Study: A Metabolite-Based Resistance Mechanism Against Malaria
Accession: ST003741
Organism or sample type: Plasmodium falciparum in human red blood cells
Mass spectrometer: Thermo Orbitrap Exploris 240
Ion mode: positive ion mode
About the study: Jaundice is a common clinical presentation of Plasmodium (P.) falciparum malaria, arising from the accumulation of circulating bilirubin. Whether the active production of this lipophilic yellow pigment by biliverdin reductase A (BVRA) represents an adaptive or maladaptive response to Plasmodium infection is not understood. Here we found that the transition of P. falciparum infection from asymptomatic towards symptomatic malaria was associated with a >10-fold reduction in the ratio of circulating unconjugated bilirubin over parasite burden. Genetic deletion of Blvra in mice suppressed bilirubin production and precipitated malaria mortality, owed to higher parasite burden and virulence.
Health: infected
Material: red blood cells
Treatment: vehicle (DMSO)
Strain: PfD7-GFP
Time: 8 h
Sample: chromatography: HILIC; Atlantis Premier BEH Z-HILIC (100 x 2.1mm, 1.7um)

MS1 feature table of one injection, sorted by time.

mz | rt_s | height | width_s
837.9424 | 846 | 9.0e4 | 12
838.6089 | 846 | 8.9e4 | 11
756.6504 | 846 | 8.3e4 | 17
843.3317 | 846 | 7.9e4 | 4
799.5804 | 846 | 7.5e4 | 15
840.7222 | 846 | 7.1e4 | 7
843.4992 | 847 | 2.9e5 | 5
893.0575 | 847 | 1.3e5 | 13
630.0695 | 847 | 1.0e5 | 6
842.2770 | 847 | 1.0e5 | 11
798.9981 | 847 | 1.0e5 | 14
798.4207 | 847 | 9.5e4 | 8
800.2073 | 847 | 8.1e4 | 19
839.5543 | 847 | 7.9e4 | 6
798.3158 | 847 | 7.6e4 | 10
894.3465 | 847 | 7.2e4 | 12
805.5292 | 847 | 7.1e4 | 10
886.4095 | 847 | 7.1e4 | 7
799.8396 | 847 | 6.6e4 | 7
844.9401 | 847 | 6.4e4 | 16
800.3132 | 847 | 5.8e4 | 19
721.4297 | 848 | 1.5e5 | 5
838.0525 | 848 | 9.1e4 | 11
838.6640 | 848 | 8.4e4 | 7
893.5262 | 848 | 7.2e4 | 13
843.9434 | 848 | 6.6e4 | 14
795.0499 | 848 | 6.4e4 | 6
887.2318 | 848 | 6.4e4 | 4
813.2131 | 848 | 6.1e4 | 6
892.1738 | 848 | 6.0e4 | 7
608.0876 | 849 | 4.8e5 | 8
894.1708 | 849 | 1.2e5 | 12
893.4104 | 849 | 9.7e4 | 6
800.1021 | 849 | 9.4e4 | 10
887.1726 | 849 | 9.1e4 | 10
891.9392 | 849 | 8.9e4 | 12
625.1140 | 849 | 6.9e4 | 7
204.0860 | 849 | 6.8e4 | 9
889.2320 | 849 | 6.7e4 | 9
886.3481 | 850 | 8.1e4 | 11
857.3679 | 850 | 7.6e4 | 15
143.9586 | 850 | 6.3e4 | 83
375.3210 | 851 | 2.1e5 | 18
319.1605 | 851 | 2.3e5 | 7
845.8822 | 851 | 8.3e4 | 6
844.1620 | 851 | 7.6e4 | 6
802.1016 | 851 | 6.9e4 | 14
796.3684 | 852 | 1.3e5 | 10
842.6098 | 852 | 9.2e4 | 8
850.1695 | 852 | 7.7e4 | 21
837.4418 | 852 | 7.1e4 | 5
794.1551 | 852 | 6.4e4 | 7
762.3484 | 852 | 6.3e4 | 13
890.1179 | 852 | 6.2e4 | 6
887.9381 | 852 | 6.0e4 | 7
802.5774 | 853 | 1.1e5 | 6
838.3311 | 853 | 9.9e4 | 19
802.2075 | 853 | 9.7e4 | 14
757.0007 | 854 | 1.2e5 | 19
757.7012 | 854 | 8.2e4 | 10
181.9879 | 854 | 6.7e4 | 77
844.8853 | 854 | 6.5e4 | 5
266.9375 | 854 | 5.9e4 | 12
844.0524 | 855 | 7.4e4 | 21
262.1392 | 856 | 1.2e5 | 7
441.1100 | 857 | 1.2e5 | 7
888.2318 | 857 | 1.1e5 | 7
892.2335 | 857 | 9.5e4 | 12
891.3523 | 857 | 9.2e4 | 9
800.0486 | 857 | 7.5e4 | 7
723.3349 | 857 | 7.2e4 | 10
849.1623 | 857 | 7.2e4 | 7
847.9392 | 857 | 6.5e4 | 6
204.1338 | 858 | 2.0e5 | 7
802.5236 | 858 | 1.8e5 | 8
887.4669 | 859 | 1.1e5 | 13
852.4400 | 859 | 8.8e4 | 7
895.3473 | 859 | 7.6e4 | 9
798.4200 | 859 | 7.4e4 | 6
849.2178 | 859 | 7.1e4 | 8
802.2602 | 860 | 1.6e5 | 24
797.5789 | 860 | 1.3e5 | 8
799.6316 | 860 | 1.2e5 | 12
843.9448 | 860 | 1.0e5 | 12
794.1016 | 860 | 9.9e4 | 7
841.9437 | 860 | 9.3e4 | 16
755.1493 | 860 | 9.0e4 | 7
893.9360 | 860 | 8.3e4 | 4
891.5856 | 860 | 8.1e4 | 5
793.1557 | 860 | 7.3e4 | 12
840.0507 | 860 | 6.8e4 | 10
797.9998 | 861 | 1.9e5 | 15
759.5519 | 861 | 1.3e5 | 5
757.6519 | 861 | 1.2e5 | 18
890.0571 | 861 | 1.1e5 | 26
858.1700 | 861 | 1.1e5 | 9
887.4081 | 861 | 1.0e5 | 17
794.2077 | 861 | 7.2e4 | 7
896.3468 | 862 | 1.2e5 | 17
837.2181 | 862 | 1.1e5 | 10
893.4694 | 862 | 1.1e5 | 6
779.5170 | 862 | 1.1e5 | 17
261.0365 | 862 | 1.1e5 | 21
858.3921 | 862 | 1.0e5 | 7
896.9362 | 862 | 9.2e4 | 12
838.6092 | 862 | 8.9e4 | 8
803.4198 | 862 | 5.9e4 | 6
688.3648 | 863 | 1.2e5 | 6
798.2629 | 863 | 8.1e4 | 9
848.8829 | 863 | 7.0e4 | 9
839.1086 | 863 | 1.5e5 | 12
844.7172 | 863 | 1.1e5 | 20
887.1721 | 863 | 1.1e5 | 6
688.4101 | 863 | 1.0e5 | 6
799.7352 | 863 | 7.9e4 | 10
756.5480 | 863 | 7.5e4 | 13
800.2599 | 863 | 6.4e4 | 11
765.0241 | 863 | 6.0e4 | 6
718.0104 | 864 | 1.8e5 | 11
759.7016 | 864 | 1.6e5 | 13
480.2605 | 864 | 1.6e5 | 11
794.8403 | 864 | 1.5e5 | 12
858.3370 | 864 | 1.1e5 | 9
802.5760 | 864 | 9.9e4 | 9
838.1076 | 864 | 8.5e4 | 7
844.8834 | 864 | 8.0e4 | 5
796.5263 | 865 | 1.4e5 | 9
779.6081 | 865 | 1.3e5 | 9
798.5779 | 865 | 1.2e5 | 6
687.0810 | 865 | 1.1e5 | 11
805.5815 | 865 | 1.1e5 | 15
850.6144 | 865 | 1.0e5 | 6
844.6617 | 865 | 9.8e4 | 6
888.9982 | 865 | 9.3e4 | 10
885.7979 | 865 | 8.4e4 | 7
849.4974 | 865 | 6.7e4 | 13
723.3349 | 866 | 1.3e5 | 9
885.4667 | 866 | 1.3e5 | 10
840.8879 | 866 | 1.2e5 | 13
779.7906 | 866 | 1.0e5 | 10
794.5784 | 866 | 8.6e4 | 6
886.4121 | 866 | 7.7e4 | 7
886.3485 | 866 | 6.9e4 | 6
846.8843 | 867 | 3.4e5 | 6
797.8948 | 867 | 1.7e5 | 11
894.2299 | 867 | 1.5e5 | 5
846.6076 | 867 | 1.5e5 | 16
796.7369 | 867 | 1.4e5 | 13
234.1443 | 867 | 1.4e5 | 6
844.1067 | 867 | 1.3e5 | 16
890.1158 | 867 | 1.2e5 | 6
839.4976 | 867 | 1.2e5 | 19
805.6876 | 867 | 1.0e5 | 16
802.1017 | 867 | 9.6e4 | 6
799.5274 | 868 | 2.5e5 | 13
74.0599 | 868 | 1.7e5 | 396
892.3505 | 868 | 1.3e5 | 9
798.9979 | 868 | 1.2e5 | 7
840.8316 | 868 | 1.1e5 | 14
795.5238 | 868 | 1.0e5 | 9
795.1597 | 868 | 8.0e4 | 6
723.2387 | 868 | 7.2e4 | 7
721.1918 | 869 | 3.6e5 | 7
842.7211 | 869 | 1.6e5 | 30
800.2071 | 869 | 1.5e5 | 13
843.2746 | 869 | 1.1e5 | 31
797.7888 | 869 | 1.0e5 | 20
840.3881 | 870 | 4.4e5 | 6
842.0544 | 870 | 2.3e5 | 9
842.6648 | 870 | 1.8e5 | 17
759.2511 | 870 | 1.8e5 | 20
797.9474 | 870 | 1.6e5 | 25
590.8134 | 870 | 1.5e5 | 15
796.0517 | 870 | 1.4e5 | 12
850.1062 | 870 | 9.8e4 | 15
892.7030 | 870 | 9.4e4 | 6
798.2629 | 870 | 9.2e4 | 7
885.5784 | 870 | 8.5e4 | 16
225.0154 | 870 | 7.7e4 | 20
794.4715 | 870 | 7.4e4 | 10
803.3127 | 870 | 7.1e4 | 7
850.2237 | 871 | 2.0e5 | 11
799.9950 | 871 | 1.6e5 | 9
805.7391 | 871 | 1.5e5 | 22
793.1021 | 871 | 1.5e5 | 7
800.1544 | 871 | 1.2e5 | 18
800.4187 | 871 | 1.2e5 | 8
837.1628 | 871 | 1.1e5 | 14
837.1061 | 871 | 1.1e5 | 11
885.7408 | 871 | 1.0e5 | 6
840.0519 | 871 | 9.2e4 | 11
759.4515 | 872 | 3.3e5 | 12
721.4304 | 872 | 2.2e5 | 8
840.1648 | 872 | 1.8e5 | 8
892.0565 | 872 | 1.4e5 | 20
889.2933 | 872 | 1.2e5 | 6
857.1679 | 872 | 1.0e5 | 20
857.7671 | 872 | 1.0e5 | 11
899.4060 | 872 | 8.7e4 | 6
278.0630 | 872 | 7.3e4 | 18
892.8189 | 872 | 6.8e4 | 7
799.5794 | 873 | 2.7e5 | 6
888.4088 | 873 | 1.9e5 | 18
896.8777 | 873 | 1.7e5 | 18
839.7204 | 873 | 1.3e5 | 21
839.3319 | 873 | 1.3e5 | 19
759.7501 | 873 | 1.2e5 | 10
889.0570 | 873 | 1.1e5 | 7
840.7773 | 873 | 1.0e5 | 23
331.1467 | 873 | 8.3e4 | 6
842.4429 | 874 | 2.4e5 | 10
896.7604 | 874 | 2.2e5 | 24
894.1117 | 874 | 1.7e5 | 7
858.2256 | 874 | 1.6e5 | 8
844.8860 | 874 | 1.4e5 | 12
758.2005 | 874 | 1.4e5 | 7
896.9954 | 874 | 1.2e5 | 10
893.7597 | 874 | 1.1e5 | 24
894.2893 | 874 | 1.1e5 | 26
756.9503 | 874 | 1.1e5 | 10
797.6863 | 874 | 8.9e4 | 4
888.2918 | 875 | 2.0e5 | 18
688.4557 | 875 | 1.9e5 | 18
892.9378 | 875 | 1.9e5 | 18
721.0961 | 875 | 1.7e5 | 3
842.8333 | 875 | 1.7e5 | 15
757.7517 | 875 | 1.3e5 | 10
759.1994 | 875 | 1.2e5 | 31
890.2332 | 875 | 9.7e4 | 7
889.2331 | 875 | 9.7e4 | 7
245.2331 | 875 | 9.6e4 | 28
98.9678 | 875 | 8.0e4 | 21
843.7219 | 875 | 3.7e5 | 17
843.6101 | 875 | 3.6e5 | 11
891.8223 | 875 | 2.3e5 | 8
896.4073 | 875 | 2.1e5 | 8
888.7021 | 875 | 1.4e5 | 16
850.5577 | 875 | 1.2e5 | 5
794.1019 | 875 | 1.2e5 | 10
886.4671 | 875 | 1.1e5 | 20
839.5540 | 875 | 1.1e5 | 22
849.2186 | 875 | 9.7e4 | 16
98.9810 | 875 | 9.1e4 | 16
836.8861 | 875 | 8.3e4 | 14
88.5796 | 875 | 7.9e4 | 14
98.9744 | 875 | 7.3e4 | 24
759.5518 | 876 | 3.4e5 | 5
846.9965 | 876 | 3.0e5 | 4
721.4780 | 876 | 1.7e5 | 19
805.4763 | 876 | 1.7e5 | 13
846.5521 | 876 | 1.6e5 | 24
886.9389 | 876 | 1.2e5 | 7
756.5482 | 876 | 1.1e5 | 6
124.0390 | 876 | 9.3e4 | 65
892.6443 | 876 | 9.2e4 | 5
896.9363 | 877 | 1.7e5 | 12
839.4985 | 877 | 1.5e5 | 8
839.2751 | 877 | 1.3e5 | 14
794.5788 | 877 | 1.2e5 | 13
893.4103 | 877 | 9.2e4 | 5
74.0976 | 877 | 7.8e4 | 14
886.1756 | 877 | 7.6e4 | 7
182.1648 | 877 | 6.9e4 | 10
796.1571 | 878 | 2.2e5 | 21
759.6521 | 878 | 1.6e5 | 5
892.7030 | 878 | 1.2e5 | 8
888.8807 | 878 | 1.1e5 | 23
793.8919 | 878 | 7.4e4 | 8
116.1067 | 878 | 6.9e4 | 14
846.8848 | 879 | 3.3e5 | 7
794.0497 | 879 | 1.5e5 | 32
894.4076 | 879 | 1.4e5 | 20
798.5260 | 879 | 1.4e5 | 4
798.3680 | 879 | 1.3e5 | 15
804.7357 | 879 | 1.1e5 | 6
798.5792 | 879 | 9.8e4 | 13
891.2938 | 880 | 2.2e5 | 19
798.9970 | 880 | 2.1e5 | 7
839.4429 | 880 | 1.5e5 | 21
234.1444 | 880 | 1.5e5 | 5
756.4008 | 880 | 1.3e5 | 8
688.5471 | 880 | 1.1e5 | 6
844.0545 | 881 | 1.5e5 | 6
844.8293 | 881 | 1.1e5 | 30
93.5007 | 881 | 6.8e4 | 15
799.2111 | 882 | 4.5e5 | 6
891.9992 | 882 | 2.5e5 | 5
794.9465 | 882 | 2.2e5 | 5
799.6319 | 882 | 1.8e5 | 17
721.5257 | 882 | 1.7e5 | 12
755.1484 | 882 | 1.6e5 | 6
888.9389 | 882 | 1.3e5 | 17
858.2819 | 882 | 1.3e5 | 27
755.0987 | 882 | 1.1e5 | 8
887.6433 | 882 | 1.0e5 | 6
896.9949 | 882 | 1.0e5 | 8
858.1695 | 882 | 6.8e4 | 5
838.8869 | 883 | 3.3e5 | 9
757.6019 | 883 | 3.1e5 | 11
893.4696 | 883 | 2.6e5 | 8
798.1576 | 883 | 1.7e5 | 12
889.1169 | 883 | 1.4e5 | 5
888.8212 | 883 | 1.3e5 | 6
800.4724 | 883 | 1.3e5 | 15
846.4972 | 883 | 1.2e5 | 8
779.8829 | 883 | 8.4e4 | 9
804.6839 | 883 | 8.3e4 | 13
885.6904 | 883 | 7.8e4 | 4
342.1389 | 884 | 1.5e5 | 7
842.9431 | 884 | 1.5e5 | 15
839.6084 | 884 | 1.3e5 | 29
897.8182 | 884 | 1.3e5 | 18
894.5253 | 884 | 1.0e5 | 10
894.6378 | 884 | 1.0e5 | 10
723.1442 | 884 | 9.7e4 | 5
765.3036 | 884 | 9.5e4 | 6
858.4490 | 884 | 9.0e4 | 13
844.4956 | 885 | 2.5e5 | 8
844.7743 | 885 | 1.3e5 | 9
795.6311 | 885 | 1.1e5 | 8
795.9461 | 885 | 9.8e4 | 8
836.7736 | 885 | 9.5e4 | 10
887.8799 | 885 | 9.3e4 | 7
796.6847 | 885 | 8.4e4 | 11
132.1016 | 886 | 3.7e5 | 350
838.6659 | 886 | 2.2e5 | 6
850.5588 | 886 | 1.7e5 | 14
798.9455 | 886 | 1.7e5 | 23
759.6519 | 886 | 1.6e5 | 6
721.0491 | 886 | 1.3e5 | 16
839.3867 | 886 | 1.2e5 | 33
723.3829 | 886 | 1.2e5 | 6
802.5755 | 886 | 9.7e4 | 5
436.7446 | 886 | 7.5e4 | 5
757.7022 | 887 | 1.9e5 | 22
843.0536 | 887 | 1.8e5 | 24
846.6064 | 887 | 1.7e5 | 12
799.7856 | 887 | 1.5e5 | 18
888.5279 | 887 | 1.1e5 | 7
846.4372 | 887 | 9.3e4 | 8
837.8277 | 887 | 8.8e4 | 12
562.3030 | 887 | 8.5e4 | 14
431.1016 | 887 | 4.1e5 | 7
757.5518 | 887 | 3.7e5 | 25
893.8775 | 887 | 1.8e5 | 31
896.2889 | 887 | 1.8e5 | 8
887.5843 | 887 | 1.6e5 | 9
893.5291 | 887 | 1.2e5 | 14
858.3365 | 887 | 1.2e5 | 27
839.8332 | 887 | 1.0e5 | 13
802.0502 | 887 | 9.3e4 | 9
798.5257 | 887 | 8.8e4 | 7
721.1919 | 888 | 4.4e5 | 4
840.3320 | 888 | 4.0e5 | 7
887.9391 | 888 | 2.4e5 | 5
893.4126 | 888 | 2.2e5 | 6
840.8873 | 888 | 2.1e5 | 15
796.5789 | 888 | 2.0e5 | 11
799.8386 | 888 | 1.9e5 | 7
794.1027 | 888 | 1.8e5 | 8
756.6004 | 888 | 1.5e5 | 8
847.2182 | 888 | 1.5e5 | 12
797.6315 | 888 | 1.4e5 | 19
804.5763 | 888 | 1.4e5 | 7
449.0765 | 888 | 8.8e4 | 6
88.5503 | 888 | 6.5e4 | 13
842.4438 | 889 | 2.7e5 | 18
839.1083 | 889 | 2.4e5 | 11
798.2632 | 889 | 2.3e5 | 9
837.2176 | 889 | 1.7e5 | 8
842.8883 | 889 | 1.5e5 | 20
835.7191 | 889 | 1.0e5 | 7
93.4574 | 889 | 6.2e4 | 11
759.1501 | 890 | 2.4e5 | 12
800.4190 | 890 | 1.9e5 | 7
887.9972 | 890 | 1.8e5 | 18
891.5286 | 890 | 1.6e5 | 40
793.8945 | 890 | 1.4e5 | 10
888.5858 | 890 | 1.4e5 | 13
723.2875 | 890 | 1.3e5 | 8
839.5531 | 890 | 1.3e5 | 7
887.2325 | 890 | 1.2e5 | 10
795.3680 | 891 | 2.6e5 | 4
798.1051 | 891 | 1.8e5 | 13
857.6688 | 891 | 1.7e5 | 23
779.3354 | 891 | 1.7e5 | 12
793.9460 | 891 | 1.3e5 | 5
847.8877 | 891 | 1.3e5 | 9
857.7688 | 891 | 1.1e5 | 30
794.7880 | 892 | 3.1e5 | 11
850.1682 | 892 | 2.3e5 | 9
844.6640 | 892 | 2.0e5 | 7
759.9987 | 892 | 1.5e5 | 6
794.1557 | 892 | 1.5e5 | 8
793.8388 | 892 | 1.5e5 | 15
899.3489 | 892 | 1.2e5 | 7
800.6318 | 892 | 1.1e5 | 7
760.2479 | 892 | 1.1e5 | 8
884.8224 | 892 | 6.0e4 | 6
797.4752 | 893 | 4.5e5 | 9
